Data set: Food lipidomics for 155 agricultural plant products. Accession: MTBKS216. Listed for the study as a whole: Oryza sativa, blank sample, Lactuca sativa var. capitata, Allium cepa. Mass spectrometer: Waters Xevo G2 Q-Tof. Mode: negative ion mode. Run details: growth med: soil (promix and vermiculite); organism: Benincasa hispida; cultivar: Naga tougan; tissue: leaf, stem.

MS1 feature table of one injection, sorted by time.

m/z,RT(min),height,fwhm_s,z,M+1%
939.5322,6.51,2.5e2,3,-,-
136.0511,6.51,2.2e2,2,-,-
885.6784,6.52,7.7e2,5,-,-
917.6684,6.52,4.8e2,4,-,-
986.7644,6.52,3.4e2,3,-,-
696.4675,6.52,3.4e2,3,-,-
697.4900,6.53,2.5e2,2,-,-
130.0411,6.53,2.4e2,6,-,-
299.2064,6.53,5.6e2,3,-,-
954.6194,6.53,4.7e2,4,-,-
875.6748,6.53,2.1e2,3,-,-
845.7080,6.54,5.8e2,2,1,64
951.5105,6.54,4.8e2,2,-,-
871.6271,6.54,3.8e2,6,-,-
255.8270,6.54,3.0e2,4,-,-
939.6656,6.54,3.0e2,4,-,-
952.6446,6.55,4.7e2,5,-,-
765.6287,6.55,4.5e2,2,-,-
221.8443,6.55,2.4e2,3,-,-
101.9333,6.55,1.9e2,2,-,-
199.8058,6.56,4.7e2,5,-,-
150.0680,6.56,2.2e2,2,-,-
299.2012,6.57,5.9e2,3,-,-
939.6497,6.57,3.8e2,2,-,-
670.4567,6.57,5.6e2,5,-,-
842.5975,6.57,4.0e2,2,-,-
134.8957,6.57,3.0e2,3,-,-
918.6578,6.57,2.0e2,2,-,-
1419.9088,6.58,2.1e2,2,-,-
160.0526,6.58,2.1e2,2,-,-
898.6550,6.58,2.4e2,2,-,-
869.6225,6.58,2.2e2,2,-,-
917.6524,6.59,3.8e2,3,-,-
732.4509,6.59,3.7e2,1,-,-
1445.9488,6.59,6.9e2,1,1,55
953.5209,6.59,4.5e2,2,-,-
142.8806,6.59,4.0e2,2,-,-
763.5951,6.59,3.0e2,2,-,-
1094.7730,6.60,3.9e2,4,-,-
840.5899,6.60,3.0e2,3,-,-
